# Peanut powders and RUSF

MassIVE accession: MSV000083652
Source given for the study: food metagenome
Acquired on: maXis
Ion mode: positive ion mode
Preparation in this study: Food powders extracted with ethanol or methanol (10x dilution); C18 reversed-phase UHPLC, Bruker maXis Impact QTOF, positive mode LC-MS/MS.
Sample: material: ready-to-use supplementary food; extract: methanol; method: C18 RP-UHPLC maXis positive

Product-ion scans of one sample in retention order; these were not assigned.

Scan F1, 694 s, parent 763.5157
ProductMz:
101.0701 102.0731 158.9621 200.9497 216.9224 218.9179 226.9496 352.8988 354.8922 391.2098 420.8813 430.9077
norm. int.:
1000 42 146 32 263 54 418 78 62 33 39 72

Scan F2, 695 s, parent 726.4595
ProductMz:
685.4354 686.4390 687.4406
norm. int.:
1000 504 107

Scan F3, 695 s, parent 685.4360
ProductMz:
685.4359
norm. int.:
1000

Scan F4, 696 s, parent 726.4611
ProductMz:
685.4362 686.4390 687.4417
norm. int.:
1000 470 111

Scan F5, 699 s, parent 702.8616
ProductMz:
90.9760 107.9686 158.9634 200.9513 216.9211 218.9186 226.9505 227.9528 228.9517 243.9413 294.9356 343.2264 362.9239 430.9165 699.5923 700.5668
norm. int.:
76 40 310 70 46 38 1000 35 31 41 66 33 122 65 35 38

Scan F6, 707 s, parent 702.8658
ProductMz:
90.9778 123.0396 158.9655 216.9239 226.9178 226.9506 227.9541 294.9351 362.9251 430.9148 699.5994 700.6475
norm. int.:
64 30 237 79 43 1000 71 67 172 55 27 31

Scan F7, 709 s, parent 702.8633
ProductMz:
90.9772 158.9630 216.9219 226.9502 227.9515 228.9595 287.0872 294.9422 362.9261 700.6304
norm. int.:
55 224 25 1000 23 27 24 47 107 23

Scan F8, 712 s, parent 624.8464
ProductMz:
90.9767 158.9630 200.9501 216.9206 218.9194 226.9524 352.8973 393.9674 455.9904 475.9941 477.9914 540.0082 558.0168 622.0278 623.0332
norm. int.:
28 50 35 59 27 175 21 23 24 35 46 98 33 1000 160

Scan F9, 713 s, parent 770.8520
ProductMz:
90.9760 158.9647 216.9252 226.9516 227.9530 237.1136 243.9450 294.9431 362.9233 430.9144
norm. int.:
26 194 43 1000 49 28 24 56 153 152

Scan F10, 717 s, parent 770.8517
ProductMz:
90.9650 90.9770 158.9631 200.9520 216.9225 226.9506 227.9542 243.9396 294.9371 362.9274 363.9280 430.9138 498.9029 566.8926
norm. int.:
27 38 172 45 53 1000 63 40 71 207 30 96 31 35

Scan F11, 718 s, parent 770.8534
ProductMz:
90.9754 158.9632 200.9520 216.9234 226.9514 227.9554 228.9533 241.0086 294.9365 295.1528 362.9247 430.9150 707.4882 768.4998
norm. int.:
60 243 23 35 1000 52 25 29 46 23 179 115 23 29

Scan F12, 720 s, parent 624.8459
ProductMz:
90.9751 158.9613 200.9528 216.9221 226.9502 352.8970 393.9672 415.9763 475.9840 477.9865 540.0036 541.0150 558.0136 622.0300 623.0333
norm. int.:
37 64 50 76 152 24 32 20 20 35 106 23 56 1000 165

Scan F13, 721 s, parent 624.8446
ProductMz:
90.9768 158.9650 200.9492 216.9220 226.9514 333.9490 362.9316 413.9828 455.9906 475.9928 477.9940 540.0068 558.0232 622.0292 623.0302
norm. int.:
45 74 37 93 134 21 20 31 24 42 47 156 41 1000 172

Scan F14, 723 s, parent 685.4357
ProductMz:
90.9777 107.9655 158.9651 216.9236 218.9173 226.9509 683.4282 683.5160 685.4367
norm. int.:
18 16 41 76 16 129 39 14 1000

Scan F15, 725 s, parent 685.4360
ProductMz:
90.9781 107.9647 123.0444 158.9627 175.9527 216.9229 226.9513 243.9400 683.3029 685.4363
norm. int.:
16 23 23 34 16 33 71 24 14 1000

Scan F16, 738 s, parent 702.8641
ProductMz:
90.9770 158.9637 200.9496 226.9507 227.9551 294.9384 298.9820 362.9233 430.9151
norm. int.:
44 235 22 1000 42 42 20 102 57

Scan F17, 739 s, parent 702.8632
ProductMz:
90.9766 158.9643 226.9513 227.9568 294.9403 298.9720 362.9254 430.9114
norm. int.:
83 235 1000 29 49 21 107 54

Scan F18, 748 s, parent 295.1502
ProductMz:
90.9754 158.9630 179.0651 226.9501 235.0923 235.1270 237.1083
norm. int.:
1000 352 292 158 161 55 177

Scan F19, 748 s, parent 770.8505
ProductMz:
90.9773 137.0561 158.9633 226.9506 227.9538 292.9573 294.9382 298.9763 336.9207 362.9250 363.9291 430.9139
norm. int.:
39 22 139 1000 53 24 49 24 21 246 26 170

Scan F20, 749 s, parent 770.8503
ProductMz:
90.9772 158.9631 226.9505 227.9540 294.9429 362.9232 430.9139
norm. int.:
48 222 1000 34 35 192 127

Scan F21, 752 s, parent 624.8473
ProductMz:
158.9648 200.9543 216.9228 218.9191 226.9513 455.9904 475.9897 477.9899 540.0039 541.0057 558.0152 622.0291 622.4266 623.0309
norm. int.:
39 30 48 27 107 39 23 48 131 21 27 1000 20 147

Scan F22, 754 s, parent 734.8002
ProductMz:
90.9765 132.9874 158.9631 179.0696 200.9533 216.9232 226.9504 227.9593 243.9425 294.9406 351.1833 362.9255 430.9221
norm. int.:
135 39 302 38 38 69 1000 51 70 39 45 125 39

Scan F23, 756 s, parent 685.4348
ProductMz:
90.9762 158.9636 181.0832 216.9225 226.9493 243.9421 343.2166 380.0334 683.4351 683.6360 685.4352
norm. int.:
35 66 17 19 84 21 17 17 21 17 1000

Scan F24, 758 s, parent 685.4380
ProductMz:
158.9636 175.0327 226.9490 243.9416 343.2218 683.4258 683.6371 685.4346
norm. int.:
42 33 107 24 34 21 20 1000

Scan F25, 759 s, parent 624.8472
ProductMz:
90.9763 158.9631 200.9506 216.9221 218.9212 226.9499 311.2947 393.9775 415.9701 476.0050 477.9901 540.0071 558.0171 622.0277 623.0327
norm. int.:
21 46 56 61 24 71 24 21 28 22 44 116 39 1000 158

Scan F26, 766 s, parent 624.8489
ProductMz:
90.9735 158.9633 200.9523 216.9206 218.9241 226.9508 413.9727 476.0049 477.9896 540.0048 541.0040 558.0174 622.0280 623.0318
norm. int.:
20 91 25 51 27 135 21 21 49 89 22 39 1000 127

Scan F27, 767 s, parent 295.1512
ProductMz:
90.9759 123.0809 158.9641 179.0640 226.9515 235.0913 237.1079 295.1549
norm. int.:
1000 45 429 67 132 73 144 63

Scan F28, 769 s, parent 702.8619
ProductMz:
90.9760 123.0395 158.9621 226.9508 227.9529 228.9566 294.9380 362.9291 430.9124
norm. int.:
84 43 203 1000 34 29 62 161 33

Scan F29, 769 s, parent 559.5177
ProductMz:
90.9765 123.0366 158.9629 159.9662 179.0686 197.0766 200.9515 216.9219 217.0836 226.9484 237.1107 291.1504 357.1502 557.3708 557.4349 557.4924 559.5176
norm. int.:
39 18 77 17 15 24 15 35 16 80 26 14 23 16 21 23 1000

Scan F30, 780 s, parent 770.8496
ProductMz:
90.9766 158.9636 216.9268 226.9506 227.9556 294.9383 362.9273 363.9263 430.9137
norm. int.:
67 145 35 1000 63 111 198 36 112

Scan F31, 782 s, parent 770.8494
ProductMz:
90.9766 158.9642 193.0829 200.9500 216.9225 218.9213 226.9509 228.9529 294.9398 296.9939 362.9283 363.9243 430.9130
norm. int.:
56 128 25 29 28 30 1000 36 66 26 132 45 103

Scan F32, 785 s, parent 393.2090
ProductMz:
90.9759 158.9639 237.1115 333.1749 391.1924 393.2086
norm. int.:
106 64 42 42 120 1000

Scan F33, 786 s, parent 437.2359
ProductMz:
80.9470 90.9756 103.0136 107.9669 158.9641 184.8885 216.9198 377.2385 435.2117 437.2340
norm. int.:
62 38 33 48 62 149 46 32 73 1000

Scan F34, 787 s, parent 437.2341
ProductMz:
90.9740 107.9670 184.8890 185.8884 252.8774 371.1638 435.1881 435.2257 437.2346
norm. int.:
50 79 226 52 52 114 77 84 1000

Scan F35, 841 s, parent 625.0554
ProductMz:
393.9827 455.9991 476.0087 478.0034 540.0211 558.0332 622.0467 623.0500
norm. int.:
25 23 25 40 111 41 1000 181
